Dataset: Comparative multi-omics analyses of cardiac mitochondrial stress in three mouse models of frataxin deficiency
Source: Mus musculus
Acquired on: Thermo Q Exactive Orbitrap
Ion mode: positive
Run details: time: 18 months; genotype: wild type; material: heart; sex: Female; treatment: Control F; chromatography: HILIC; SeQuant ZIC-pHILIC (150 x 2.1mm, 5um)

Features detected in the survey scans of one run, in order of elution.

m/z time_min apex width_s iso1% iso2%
727.148 15.85 3.6e4 9 - -
405.009 15.85 3.4e4 14 - -
598.068 15.87 9.9e4 18 - -
422.036 15.87 3.6e4 13 - -
161.092 15.87 3.3e4 287 - -
102.091 15.94 1.0e5 361 - -
122.086 15.94 3.9e4 82 - -
207.159 15.94 3.4e4 295 - -
182.032 15.96 9.4e4 264 - -
114.111 16.01 4.3e4 287 - -
196.097 16.09 3.3e4 248 - -
172.133 16.14 3.7e4 319 - -
185.021 16.14 3.4e4 174 - -
149.060 16.16 1.7e5 346 - -
180.066 16.16 5.0e4 354 - -
190.050 16.16 4.9e4 290 - -
175.125 16.18 1.1e5 27 - -
175.108 16.18 7.9e4 7 - -
166.052 16.18 5.2e4 42 - -
237.170 16.18 3.9e4 323 - -
317.060 16.25 1.0e5 26 - -
355.086 16.25 9.0e4 25 - -
349.231 16.25 7.5e4 18 - -
386.207 16.27 1.2e5 25 - -
157.108 16.27 3.3e4 34 - -
176.116 16.29 3.8e5 25 23 -
158.093 16.29 3.0e5 25 - -
127.098 16.29 2.1e5 28 - -
295.078 16.29 1.5e5 25 - -
179.090 16.29 5.9e4 29 - -
352.069 16.29 4.0e4 22 - -
187.038 16.29 4.0e4 155 - -
70.065 16.29 4.0e4 31 - -
319.119 16.31 8.4e4 25 - -
175.111 16.33 1.8e5 24 - -
175.109 16.33 1.0e5 29 - -
314.114 16.33 5.7e4 27 - -
371.212 16.33 5.4e4 17 - -
357.075 16.33 4.7e4 25 - -
295.069 16.33 4.5e4 24 - -
175.131 16.33 4.3e4 22 - -
219.083 16.35 2.3e5 26 - -
222.001 16.35 6.1e4 142 - -
185.050 16.35 5.7e4 159 - -
165.102 16.35 4.6e4 336 - -
393.042 16.35 3.7e4 25 - -
183.113 16.35 3.4e4 165 - -
176.082 16.35 3.2e4 191 - -
130.098 16.38 2.7e5 29 - -
126.091 16.38 4.5e4 327 - -
166.052 16.40 5.5e4 24 - -
141.102 16.40 4.3e4 314 - -
183.062 16.44 5.1e4 208 - -
169.097 16.46 6.7e4 87 - -
154.086 16.46 4.7e4 355 - -
189.135 16.55 9.2e4 26 - -
168.102 16.55 3.2e4 282 - -
155.045 16.57 3.8e4 303 - -
199.039 16.64 5.7e4 253 - -
264.011 16.64 5.5e4 95 - -
140.002 16.66 1.2e5 269 - -
156.102 16.68 6.1e4 354 - -
151.097 16.71 3.6e5 452 - -
200.023 16.75 1.2e5 246 - -
275.978 16.75 6.2e4 93 - -
228.123 16.79 3.7e4 322 - -
140.071 16.84 6.7e4 361 - -
148.076 16.88 3.4e4 154 - -
166.054 16.91 3.7e4 20 - -
151.050 16.93 3.8e4 317 - -
225.072 16.97 1.1e5 245 - -
456.859 16.97 3.4e4 64 - -
241.050 16.99 2.7e5 246 - -
112.059 17.02 3.7e4 293 - -
134.060 17.11 4.6e4 165 - -
96.044 17.13 2.8e5 351 - -
240.011 17.15 5.1e4 95 - -
293.989 17.17 4.9e4 91 - -
454.870 17.17 4.4e4 58 - -
234.134 17.17 3.7e4 240 - -
206.028 17.19 4.6e4 70 - -
146.060 17.24 4.5e4 354 - -
180.159 17.26 2.1e5 371 - -
279.159 17.26 3.6e4 195 - -
134.071 17.28 6.4e4 355 - -
211.097 17.30 1.3e5 333 - -
127.087 17.30 9.6e4 360 - -
339.971 17.30 5.5e4 48 - -
150.091 17.30 5.0e4 358 - -
338.937 17.30 3.9e4 54 - -
233.078 17.30 3.9e4 53 - -
260.959 17.30 3.5e4 29 - -
150.055 17.33 1.4e5 348 - -
198.001 17.33 5.5e4 95 - -
124.039 17.35 3.4e5 370 - -
88.076 17.35 2.1e5 379 - -
110.060 17.35 1.5e5 317 - -
166.052 17.35 5.5e4 68 - -
201.123 17.35 5.1e4 382 - -
90.091 17.37 2.6e5 412 - -
168.123 17.37 1.7e5 377 - -
124.076 17.37 1.2e5 311 - -
120.044 17.37 3.5e4 79 - -
100.076 17.39 2.7e5 370 - -
162.055 17.39 8.5e4 375 - -
108.081 17.39 7.0e4 371 - -
163.087 17.39 4.0e4 354 - -
204.045 17.41 1.0e5 144 - -
298.944 17.41 9.6e4 64 - -
104.992 17.41 9.0e4 40 - -
140.034 17.41 6.6e4 355 - -
374.903 17.41 4.2e4 54 - -
393.298 17.41 3.7e4 62 - -
142.948 17.44 3.2e5 64 - -
152.071 17.44 2.0e5 382 - -
203.061 17.44 1.7e5 138 11 -
222.005 17.44 1.6e5 64 - -
259.961 17.44 6.4e4 94 - -
247.004 17.44 6.2e4 40 - -
307.018 17.44 5.9e4 77 - -
188.128 17.44 4.5e4 326 - -
296.926 17.44 4.3e4 24 - -
107.967 17.44 3.7e4 60 - -
128.953 17.46 3.8e5 24 - -
164.930 17.46 2.6e5 37 - -
183.975 17.46 9.9e4 61 - -
162.034 17.46 9.7e4 125 - -
262.907 17.46 7.4e4 58 - -
136.039 17.46 6.7e4 241 - -
182.982 17.46 3.8e4 35 - -
376.892 17.46 3.3e4 43 - -
122.060 17.48 7.4e4 276 - -
168.946 17.48 4.0e4 19 - -
143.040 17.48 3.8e4 183 - -
186.995 17.48 3.7e4 31 - -
